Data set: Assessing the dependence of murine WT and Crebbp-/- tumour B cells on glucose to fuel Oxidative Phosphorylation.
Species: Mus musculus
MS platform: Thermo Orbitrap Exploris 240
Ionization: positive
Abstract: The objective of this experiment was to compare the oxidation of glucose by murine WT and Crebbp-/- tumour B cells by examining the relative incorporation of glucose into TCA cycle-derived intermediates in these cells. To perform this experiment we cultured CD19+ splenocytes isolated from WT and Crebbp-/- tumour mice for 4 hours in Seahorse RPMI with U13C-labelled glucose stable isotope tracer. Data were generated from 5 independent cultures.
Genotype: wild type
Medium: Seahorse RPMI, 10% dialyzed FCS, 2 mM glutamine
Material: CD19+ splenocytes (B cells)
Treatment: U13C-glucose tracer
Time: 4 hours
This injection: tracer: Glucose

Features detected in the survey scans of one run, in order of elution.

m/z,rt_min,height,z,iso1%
194.085,15.93,7.5e5,-,-
218.895,15.93,1.4e5,-,-
202.918,15.93,8.2e4,-,-
308.882,15.93,4.5e4,-,-
284.867,15.94,1.1e5,-,-
242.911,15.94,6.4e4,-,-
672.227,15.94,4.5e4,-,-
461.139,15.96,2.2e5,-,-
178.903,15.96,8.8e4,-,-
209.069,15.96,8.0e4,-,-
212.088,15.98,2.4e5,-,-
228.007,15.98,8.4e4,-,-
102.055,15.99,2.7e5,-,-
312.900,15.99,4.6e4,-,-
362.023,16.01,6.4e4,-,-
95.061,16.02,9.1e5,-,-
194.085,16.02,8.2e5,-,-
118.086,16.02,6.2e5,-,-
180.964,16.02,6.5e4,-,-
226.937,16.02,6.0e4,-,-
484.896,16.02,5.7e4,-,-
226.904,16.02,5.4e4,-,-
268.893,16.06,1.2e5,-,-
212.089,16.07,3.6e5,-,-
218.949,16.09,8.6e4,-,-
228.196,16.13,2.2e5,-,-
202.922,16.13,1.9e5,-,-
118.086,16.14,5.7e5,-,-
709.935,16.14,5.3e4,-,-
186.912,16.16,8.0e4,-,-
212.083,16.17,9.5e4,-,-
140.972,16.17,5.9e4,-,-
194.085,16.21,9.4e5,-,-
120.972,16.22,6.2e4,-,-
95.061,16.24,9.1e5,-,-
277.199,16.24,6.8e4,-,-
296.052,16.26,1.3e5,-,-
362.898,16.26,6.1e4,-,-
212.078,16.26,4.7e4,-,-
139.018,16.31,1.6e5,-,-
